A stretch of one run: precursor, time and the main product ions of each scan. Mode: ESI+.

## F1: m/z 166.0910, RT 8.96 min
strong (>30%): 107.0612 124.0813 149.0774
medium (5-30%): 125.0827

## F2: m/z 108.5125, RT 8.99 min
strong (>30%): 99.5127

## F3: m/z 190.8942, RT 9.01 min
strong (>30%): 160.0925

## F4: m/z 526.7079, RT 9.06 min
strong (>30%): 190.9015 191.9077
medium (5-30%): 195.1129 195.1398 208.9099 209.9051 284.8169 337.0058 342.7885 351.3596 364.1517 488.7044

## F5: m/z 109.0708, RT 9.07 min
strong (>30%): 109.0751
weak (<5%): 109.1415

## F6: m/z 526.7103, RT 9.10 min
strong (>30%): 190.9017
medium (5-30%): 90.9717 157.9824 163.1478 189.0399 190.9378 208.9129 209.9196 209.9391 259.1345 311.2601 356.9425 508.3447 510.4095 511.4893

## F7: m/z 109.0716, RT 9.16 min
strong (>30%): 109.0754
medium (5-30%): 108.0806 109.3755

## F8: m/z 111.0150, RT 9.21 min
strong (>30%): 110.0699 111.0646
medium (5-30%): 111.0480 111.0881 111.1059

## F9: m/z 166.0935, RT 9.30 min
strong (>30%): 121.9614 124.0815

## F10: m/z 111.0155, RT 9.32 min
strong (>30%): 87.0029

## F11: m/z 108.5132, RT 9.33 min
strong (>30%): 108.0792

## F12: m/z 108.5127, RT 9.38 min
strong (>30%): 108.0596 108.1137

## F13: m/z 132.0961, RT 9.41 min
strong (>30%): 86.0931 100.5082 108.5144 115.9665

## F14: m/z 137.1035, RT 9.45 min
strong (>30%): 136.9708 137.0809

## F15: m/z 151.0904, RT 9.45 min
strong (>30%): 108.0457 125.0771 133.0802 151.0895

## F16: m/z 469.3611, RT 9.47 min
strong (>30%): 132.1081 162.9058 184.8868 287.1725 402.1115 450.8355 467.3638
medium (5-30%): 220.7659 285.8152 447.1570

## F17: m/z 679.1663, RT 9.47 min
strong (>30%): 80.9471 142.9375 241.2158 264.8473 497.2822 511.2817 677.3847
medium (5-30%): 115.1122 164.9152 178.0929 190.9441 265.8508 369.3701 496.3414 512.2982 512.3452 594.8759 608.3976

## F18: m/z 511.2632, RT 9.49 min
strong (>30%): 142.9381
medium (5-30%): 160.9479
weak (<5%): 469.3824

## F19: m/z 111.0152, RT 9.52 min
strong (>30%): 108.5164

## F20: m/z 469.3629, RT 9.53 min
strong (>30%): 173.0340 214.8622 287.1665 302.8452 403.0711 431.9066 442.7474 445.9750 451.4627 467.3679
medium (5-30%): 143.9783 182.9696

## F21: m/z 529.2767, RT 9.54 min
strong (>30%): 142.9387 511.2849
medium (5-30%): 142.9097 143.9323 144.9346 158.9126 160.9476 208.9157 213.2204 271.0045 294.9354 365.3070 369.3623 413.0133 487.3699 512.2877 513.2867 527.2720

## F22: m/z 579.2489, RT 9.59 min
strong (>30%): 164.9188 210.9258
medium (5-30%): 142.9349 188.9072 212.9170 257.0373 290.9815 296.2714 334.3452 348.1874 542.2660 564.3860 577.3558
weak (<5%): 309.0962 413.0875 468.9502 476.2494 576.5001

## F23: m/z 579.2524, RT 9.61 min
strong (>30%): 164.9195 210.9246
medium (5-30%): 112.0361 133.1014 142.9337 164.9559 166.9222 198.1546 207.0136 231.0451 259.1127 369.3466 371.2387 401.3285 512.2783 529.2542 534.3798 568.6821

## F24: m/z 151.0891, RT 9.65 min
strong (>30%): 110.0723 124.0810 151.0929
medium (5-30%): 109.0733

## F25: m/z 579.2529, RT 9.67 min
strong (>30%): 164.9194
medium (5-30%): 166.9186 182.9248 185.0459 208.9104 209.9064 215.1248 315.0508 318.2814 334.2719 378.2950 413.1299 446.3658 469.3249 527.3216 532.6621 536.6451 577.4972

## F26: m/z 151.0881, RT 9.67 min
strong (>30%): 110.0724 132.0790 132.9736 133.0757 133.9710 151.0844

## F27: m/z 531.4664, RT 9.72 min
strong (>30%): 142.9363 160.9475 226.9506 511.2806
medium (5-30%): 90.9755 274.2610 282.9320 294.9306 300.2888 365.1025 365.2348 404.9721 475.1583 512.2816 514.2874 528.8246 529.2791 529.3323

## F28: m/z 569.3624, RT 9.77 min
strong (>30%): 164.9195
medium (5-30%): 115.0742 175.1316 194.0993 206.8965 257.2169 270.9764 291.2298 361.1296 485.1256 498.8069 505.0102 513.1143 525.4014 527.3971 566.3897 567.4251 569.3700

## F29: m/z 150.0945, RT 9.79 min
strong (>30%): 149.0801 150.1000
medium (5-30%): 149.1052 150.1291

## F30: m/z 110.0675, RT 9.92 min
strong (>30%): 97.9511

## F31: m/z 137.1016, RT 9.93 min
strong (>30%): 137.1053
medium (5-30%): 109.0755 123.0771

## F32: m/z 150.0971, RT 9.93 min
strong (>30%): 150.0995
medium (5-30%): 110.0863 133.0768 134.0665

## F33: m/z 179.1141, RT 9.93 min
strong (>30%): 123.0651 138.0757 139.1065 139.1218 148.0847 161.0758 161.1018
medium (5-30%): 93.0142 151.0969

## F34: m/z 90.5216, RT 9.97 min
strong (>30%): 79.0176 88.0221
medium (5-30%): 79.0470 89.0210

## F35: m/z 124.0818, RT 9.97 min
strong (>30%): 124.0854
medium (5-30%): 84.9617 86.9924 87.0421 88.9540 93.9516 104.9668 105.9338 106.9471 106.9614 118.9370

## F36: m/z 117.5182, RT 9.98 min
strong (>30%): 108.9582 113.9670

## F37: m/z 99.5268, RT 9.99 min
strong (>30%): 79.0167 88.0222 97.0271
medium (5-30%): 78.9957 87.0016 88.0025 96.0091 97.0080 97.9279

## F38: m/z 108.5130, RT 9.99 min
strong (>30%): 87.0027 90.9455 98.0118
medium (5-30%): 79.0177 89.0073 90.8698 94.9399 101.0108 101.9890 102.0555 103.9773 105.0160

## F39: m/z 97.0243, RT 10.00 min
strong (>30%): 86.0075 90.9461 95.0095
medium (5-30%): 82.9930

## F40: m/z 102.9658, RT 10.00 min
strong (>30%): 84.9587 102.9667
medium (5-30%): 79.0203 85.9623 88.0214 97.0267

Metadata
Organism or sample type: Homo sapiens
Mass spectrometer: maXis
Study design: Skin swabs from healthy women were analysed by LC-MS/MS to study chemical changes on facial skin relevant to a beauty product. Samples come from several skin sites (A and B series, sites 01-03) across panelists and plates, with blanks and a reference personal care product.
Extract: ethanol-water 1:1
Clinical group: healthy
Material: facial skin swab
Method: C18 reverse phase, ESI positive, maXis
Project: Shiseido skin samples
MassIVE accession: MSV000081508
